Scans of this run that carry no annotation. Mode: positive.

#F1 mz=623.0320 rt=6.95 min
very strong: 540.0040,623.0319
strong: 477.9853,558.0142
medium: 331.9433,393.9631,413.9704,415.9667,455.9826,475.9897
weak: 269.9225,287.9332,289.9297,290.9126,291.9254,329.9469,351.9496,353.9459,373.9565,395.9593,457.9771,541.0044

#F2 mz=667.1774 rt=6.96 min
very strong: 359.0190
strong: 225.0243,360.0197
medium: 73.0088,147.0385,149.0184,167.0311,221.0665,239.0774,284.9957,299.0496,341.0067,355.0604,361.0164,429.0815
weak: 240.0796,283.2490,311.2813,342.0075,356.0600,418.9879,430.0822

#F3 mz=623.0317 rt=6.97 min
very strong: 540.0039,623.0325
strong: 477.9849,558.0151
medium: 331.9427,393.9631,413.9704,415.9648,455.9832,475.9894
weak: 289.9296,290.9155,291.9259,329.9466,351.9494,353.9463,373.9560,395.9605,457.9791,541.0089

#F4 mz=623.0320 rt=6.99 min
very strong: 540.0038,623.0315
strong: 477.9854,558.0150
medium: 331.9437,351.9505,393.9631,413.9697,415.9658,455.9823,475.9897
weak: 125.9621,269.9223,287.9329,289.9302,290.9148,291.9250,329.9480,353.9444,395.9613,457.9790,541.0071

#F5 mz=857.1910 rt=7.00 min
very strong: 857.1910
medium: 355.0609,357.0591
weak: 223.0449,224.0459,225.0382,281.0361,299.0493,300.0501,301.0493,341.0065,356.0606,358.0605,359.0198,360.0207,361.0197,371.0917,373.0904,429.0856,430.0843,431.0793,855.2132

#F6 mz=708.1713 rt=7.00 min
very strong: 708.1708
medium: 357.0586
weak: 73.0061,223.0472,225.0232,225.0434,284.9979,299.0528,300.0491,301.0449,302.0484,343.0064,355.0601,356.0590,358.0569,359.0237,359.0576,360.0577,361.0148,362.0150,431.0797,537.4832

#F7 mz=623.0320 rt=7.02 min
very strong: 540.0036,623.0316
strong: 477.9850,558.0151
medium: 331.9434,393.9629,413.9707,415.9650,455.9824,475.9893
weak: 125.9615,269.9219,289.9305,291.9261,329.9475,351.9507,353.9471,373.9557,395.9595,457.9778,478.9835,541.0067

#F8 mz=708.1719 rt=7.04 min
very strong: 708.1711
medium: 356.0618,357.0579
weak: 91.0235,109.0693,223.0454,225.0360,284.9979,286.9888,299.0469,300.0563,301.0418,303.0460,355.0609,358.0612,359.0611,361.0262,430.0893,431.0780,495.2596,551.3260,607.3845

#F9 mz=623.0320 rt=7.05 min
very strong: 540.0039,623.0317
strong: 477.9858,558.0151
medium: 331.9437,351.9508,393.9636,413.9706,415.9663,455.9820,475.9903
weak: 125.9619,269.9220,287.9331,289.9294,290.9136,291.9261,329.9457,333.9389,353.9487,457.9786,541.0069

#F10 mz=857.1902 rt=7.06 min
very strong: 857.1908
medium: 355.0608,357.0589
weak: 223.0453,224.0445,225.0240,284.9961,285.9963,299.0501,300.0521,301.0471,356.0611,358.0561,359.0180,361.0148,372.0898,373.0879,429.0842,430.0860,431.0842,432.0796,855.2209

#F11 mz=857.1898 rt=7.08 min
very strong: 857.1894
medium: 355.0587,357.0575
weak: 223.0447,224.0434,225.0272,284.9919,286.9961,299.0472,300.0494,301.0485,341.0083,343.0066,356.0561,358.0601,359.0163,360.0220,361.0202,429.0851,430.0802,431.0842,855.2285

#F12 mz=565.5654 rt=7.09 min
very strong: 282.2650,310.2987
medium: 281.2812,283.2687,299.2934,309.3162,311.3024,327.3253
weak: 312.3092,328.3287,565.5656

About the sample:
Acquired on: impact HD
Study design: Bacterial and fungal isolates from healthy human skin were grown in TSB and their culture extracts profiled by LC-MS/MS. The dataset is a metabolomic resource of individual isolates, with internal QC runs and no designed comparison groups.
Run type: pooled QC
Title: Human Skin Microbiome Isolates
Repository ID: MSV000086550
